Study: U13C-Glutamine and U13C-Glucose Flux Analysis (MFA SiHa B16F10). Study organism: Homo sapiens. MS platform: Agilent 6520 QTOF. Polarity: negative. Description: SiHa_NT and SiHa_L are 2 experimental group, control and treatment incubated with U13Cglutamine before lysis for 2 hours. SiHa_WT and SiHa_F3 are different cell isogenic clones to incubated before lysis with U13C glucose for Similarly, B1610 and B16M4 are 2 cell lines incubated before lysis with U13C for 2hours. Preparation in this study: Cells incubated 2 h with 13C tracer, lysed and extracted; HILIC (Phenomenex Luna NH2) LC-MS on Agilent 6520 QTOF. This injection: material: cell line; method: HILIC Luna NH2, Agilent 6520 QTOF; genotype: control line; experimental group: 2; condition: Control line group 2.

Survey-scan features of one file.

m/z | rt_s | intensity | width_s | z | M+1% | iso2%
375.149 | 489 | 1.5e3 | 28 | - | - | -
265.044 | 491 | 3.3e3 | 19 | - | - | -
304.130 | 491 | 2.7e3 | 28 | - | - | -
147.063 | 491 | 1.2e3 | 16 | - | - | -
763.522 | 492 | 2.7e3 | 47 | - | - | -
331.119 | 493 | 1.6e3 | 21 | - | - | -
299.998 | 493 | 1.5e3 | 16 | - | - | -
275.061 | 495 | 2.3e3 | 8 | - | - | -
275.099 | 495 | 2.0e3 | 8 | - | - | -
215.056 | 495 | 1.6e3 | 16 | - | - | -
200.051 | 495 | 1.4e3 | 31 | - | - | -
130.084 | 496 | 2.7e3 | 37 | - | - | -
140.030 | 496 | 2.0e3 | 27 | - | - | -
331.111 | 496 | 1.2e3 | 10 | - | - | -
173.955 | 497 | 1.7e3 | 13 | - | - | -
265.142 | 498 | 1.5e3 | 19 | - | - | -
290.066 | 500 | 1.4e3 | 19 | - | - | -
804.600 | 500 | 1.3e3 | 15 | - | - | -
700.525 | 501 | 3.0e3 | 72 | - | - | -
330.114 | 504 | 1.8e3 | 7 | - | - | -
701.531 | 504 | 1.5e3 | 30 | - | - | -
331.105 | 504 | 1.5e3 | 11 | - | - | -
388.127 | 505 | 1.4e3 | 7 | - | - | -
181.963 | 506 | 1.8e3 | 22 | - | - | -
753.552 | 506 | 1.4e3 | 35 | - | - | -
157.120 | 507 | 1.6e3 | 60 | - | - | -
220.055 | 508 | 1.1e3 | 31 | - | - | -
292.069 | 509 | 1.6e3 | 19 | - | - | -
328.148 | 510 | 2.2e3 | 29 | - | - | -
215.034 | 510 | 2.0e3 | 6 | - | - | -
289.061 | 510 | 1.8e3 | 5 | - | - | -
347.087 | 511 | 1.6e3 | 35 | 1 | 37 | -
242.077 | 511 | 1.3e3 | 78 | - | - | -
265.142 | 511 | 1.2e3 | 11 | - | - | -
391.120 | 512 | 1.2e3 | 17 | - | - | -
701.528 | 513 | 1.5e3 | 44 | - | - | -
289.056 | 516 | 1.8e3 | 11 | - | - | -
372.145 | 516 | 1.4e3 | 10 | - | - | -
211.070 | 516 | 1.1e3 | 26 | - | - | -
330.097 | 517 | 1.2e3 | 5 | - | - | -
753.549 | 519 | 1.6e3 | 58 | - | - | -
263.053 | 519 | 1.6e3 | 6 | - | - | -
388.126 | 520 | 1.4e3 | 8 | - | - | -
326.029 | 520 | 1.4e3 | 34 | - | - | -
682.584 | 520 | 1.2e3 | 108 | - | - | -
372.142 | 521 | 1.4e3 | 5 | - | - | -
804.598 | 522 | 1.5e3 | 59 | - | - | -
339.028 | 523 | 2.0e3 | 12 | 1 | 32 | -
752.543 | 524 | 2.0e3 | 59 | - | - | -
331.099 | 524 | 1.8e3 | 15 | - | - | -
289.060 | 524 | 1.6e3 | 7 | - | - | -
997.014 | 524 | 1.3e3 | 70 | - | - | -
880.022 | 525 | 1.3e3 | 35 | - | - | -
465.165 | 525 | 1.2e3 | 25 | - | - | -
465.162 | 526 | 1.2e3 | 12 | - | - | -
778.559 | 527 | 2.2e3 | 64 | - | - | -
777.558 | 527 | 1.9e3 | 125 | - | - | -
265.143 | 527 | 1.6e3 | 59 | - | - | -
326.032 | 527 | 1.2e3 | 8 | - | - | -
751.546 | 528 | 3.2e3 | 78 | - | - | -
519.112 | 528 | 1.9e3 | 25 | - | - | -
445.202 | 528 | 1.2e3 | 13 | - | - | -
574.494 | 529 | 1.8e3 | 68 | - | - | -
754.548 | 530 | 2.0e3 | 41 | - | - | -
215.030 | 531 | 2.7e3 | 31 | - | - | -
124.990 | 531 | 1.7e3 | 31 | - | - | -
176.006 | 532 | 2.5e3 | 35 | - | - | -
120.045 | 532 | 1.2e3 | 22 | - | - | -
292.069 | 534 | 1.6e3 | 23 | - | - | -
726.538 | 534 | 1.4e3 | 92 | - | - | -
326.028 | 534 | 1.3e3 | 9 | - | - | -
774.529 | 535 | 3.1e3 | 58 | - | - | -
331.097 | 535 | 1.9e3 | 16 | - | - | -
572.495 | 535 | 1.1e3 | 39 | - | - | -
635.208 | 538 | 2.6e3 | 118 | - | - | -
519.108 | 538 | 1.7e3 | 16 | - | - | -
332.091 | 538 | 1.4e3 | 36 | - | - | -
257.920 | 538 | 1.3e3 | 27 | - | - | -
330.094 | 539 | 1.6e3 | 10 | - | - | -
571.494 | 540 | 2.7e3 | 71 | - | - | -
776.559 | 542 | 2.8e3 | 99 | - | - | -
781.570 | 542 | 2.6e3 | 84 | - | - | -
775.536 | 543 | 1.6e3 | 97 | - | - | -
797.555 | 543 | 1.4e3 | 52 | - | - | -
134.891 | 543 | 1.2e3 | 47 | - | - | -
519.118 | 544 | 1.7e3 | 6 | - | - | -
572.498 | 544 | 1.4e3 | 32 | - | - | -
175.082 | 545 | 3.1e3 | 42 | - | - | -
245.091 | 546 | 1.7e3 | 18 | - | - | -
784.572 | 546 | 1.2e3 | 35 | - | - | -
289.059 | 547 | 1.5e3 | 19 | - | - | -
120.041 | 547 | 1.4e3 | 7 | - | - | -
373.127 | 547 | 1.3e3 | 14 | - | - | -
304.060 | 548 | 2.3e3 | 54 | - | - | -
232.046 | 548 | 1.2e3 | 46 | - | - | -
292.072 | 548 | 1.2e3 | 7 | - | - | -
795.555 | 548 | 1.2e3 | 40 | - | - | -
779.566 | 549 | 1.7e3 | 75 | - | - | -
636.209 | 549 | 1.5e3 | 95 | - | - | -
782.564 | 550 | 2.6e3 | 81 | - | - | -
783.572 | 550 | 2.3e3 | 78 | - | - | -
391.283 | 550 | 1.5e3 | 15 | - | - | -
442.133 | 551 | 3.5e3 | 128 | - | - | -
444.135 | 552 | 1.7e3 | 70 | - | - | -
637.207 | 552 | 1.5e3 | 79 | - | - | -
245.092 | 552 | 1.4e3 | 30 | - | - | -
373.122 | 552 | 1.3e3 | 10 | - | - | -
402.134 | 552 | 1.3e3 | 46 | - | - | -
339.034 | 553 | 2.5e3 | 51 | - | - | -
285.100 | 553 | 2.2e3 | 32 | - | - | -
332.091 | 553 | 1.9e3 | 16 | - | - | -
808.567 | 553 | 1.8e3 | 83 | - | - | -
573.492 | 553 | 1.3e3 | 64 | - | - | -
339.031 | 554 | 2.5e3 | 62 | - | - | -
806.582 | 554 | 1.3e3 | 81 | - | - | -
292.068 | 555 | 1.1e3 | 5 | - | - | -
304.061 | 556 | 2.3e3 | 22 | - | - | -
760.523 | 556 | 1.2e3 | 17 | - | - | -
343.093 | 557 | 1.2e3 | 40 | - | - | -
372.143 | 558 | 2.2e3 | 44 | - | - | -
176.007 | 558 | 1.8e3 | 8 | - | - | -
341.029 | 558 | 1.2e3 | 68 | - | - | -
346.088 | 559 | 1.5e3 | 44 | - | - | -
846.602 | 559 | 1.3e3 | 29 | - | - | -
217.028 | 560 | 1.4e3 | 44 | - | - | -
288.065 | 561 | 3.5e3 | 112 | - | - | -
316.062 | 561 | 1.8e3 | 94 | - | - | -
328.148 | 561 | 1.6e3 | 17 | - | - | -
402.138 | 563 | 1.4e3 | 47 | - | - | -
557.195 | 563 | 1.3e3 | 16 | - | - | -
297.024 | 563 | 1.1e3 | 19 | - | - | -
146.061 | 564 | 1.4e3 | 29 | - | - | -
132.082 | 564 | 1.2e3 | 33 | - | - | -
218.080 | 566 | 2.9e3 | 34 | - | - | -
276.046 | 566 | 2.3e3 | 42 | - | - | -
290.065 | 568 | 1.5e3 | 93 | - | - | -
176.039 | 570 | 1.3e3 | 6 | - | - | -
270.972 | 571 | 2.1e3 | 20 | - | - | -
333.106 | 571 | 1.3e3 | 5 | - | - | -
127.049 | 571 | 1.2e3 | 32 | - | - | -
346.094 | 571 | 1.1e3 | 9 | - | - | -
814.558 | 572 | 3.2e3 | 67 | 1 | 56 | 33
792.557 | 572 | 2.8e3 | 53 | - | - | -
215.064 | 572 | 2.5e3 | 23 | - | - | -
255.233 | 572 | 1.5e3 | 8 | - | - | -
227.100 | 572 | 1.2e3 | 21 | - | - | -
187.040 | 573 | 1.3e3 | 12 | - | - | -
391.122 | 574 | 1.8e3 | 44 | - | - | -
289.065 | 574 | 1.4e3 | 7 | - | - | -
797.564 | 574 | 1.2e3 | 58 | 1 | 82 | 64
303.079 | 574 | 1.2e3 | 18 | - | - | -
271.153 | 574 | 1.2e3 | 35 | - | - | -
794.553 | 575 | 2.1e3 | 104 | - | - | -
271.098 | 575 | 1.8e3 | 23 | - | - | -
192.061 | 575 | 1.3e3 | 58 | - | - | -
365.034 | 575 | 1.3e3 | 8 | - | - | -
343.099 | 575 | 1.2e3 | 19 | - | - | -
557.200 | 575 | 1.2e3 | 6 | - | - | -
405.141 | 575 | 1.2e3 | 6 | - | - | -
332.088 | 576 | 2.0e3 | 50 | - | - | -
198.951 | 576 | 1.4e3 | 18 | - | - | -
265.146 | 576 | 1.3e3 | 43 | - | - | -
306.069 | 577 | 1.3e3 | 49 | - | - | -
415.159 | 577 | 1.2e3 | 11 | - | - | -
346.091 | 579 | 1.3e3 | 11 | - | - | -
286.105 | 579 | 1.2e3 | 24 | - | - | -
327.032 | 580 | 2.5e3 | 45 | - | - | -
187.107 | 580 | 1.3e3 | 29 | - | - | -
176.042 | 580 | 1.2e3 | 16 | - | - | -
389.126 | 581 | 3.1e3 | 7 | - | - | -
793.562 | 581 | 1.4e3 | 51 | - | - | -
637.209 | 581 | 1.1e3 | 23 | - | - | -
795.562 | 582 | 1.4e3 | 39 | - | - | -
373.129 | 583 | 1.3e3 | 21 | - | - | -
846.596 | 584 | 1.3e3 | 19 | - | - | -
330.084 | 585 | 2.2e3 | 27 | - | - | -
390.126 | 585 | 1.9e3 | 93 | - | - | -
444.140 | 585 | 1.7e3 | 29 | - | - | -
330.081 | 586 | 2.6e3 | 41 | - | - | -
304.067 | 586 | 1.8e3 | 10 | - | - | -
263.052 | 587 | 3.3e3 | 81 | - | - | -
464.299 | 587 | 2.0e3 | 38 | - | - | -
796.562 | 587 | 1.3e3 | 65 | - | - | -
198.954 | 588 | 2.1e3 | 51 | - | - | -
368.245 | 588 | 1.7e3 | 84 | - | - | -
333.101 | 588 | 1.5e3 | 15 | - | - | -
227.029 | 589 | 1.4e3 | 15 | - | - | -
463.179 | 589 | 1.2e3 | 4 | - | - | -
557.199 | 589 | 1.1e3 | 8 | - | - | -
519.155 | 590 | 1.7e3 | 7 | - | - | -
286.920 | 590 | 1.1e3 | 21 | - | - | -
373.123 | 591 | 1.4e3 | 33 | - | - | -
374.136 | 591 | 1.3e3 | 63 | - | - | -
309.082 | 591 | 1.2e3 | 25 | - | - | -
255.095 | 591 | 1.2e3 | 35 | - | - | -
195.029 | 591 | 1.2e3 | 65 | - | - | -
190.049 | 592 | 3.7e3 | 10 | - | - | -
369.239 | 592 | 2.1e3 | 122 | - | - | -
154.948 | 592 | 1.8e3 | 12 | - | - | -
762.529 | 592 | 1.4e3 | 50 | - | - | -
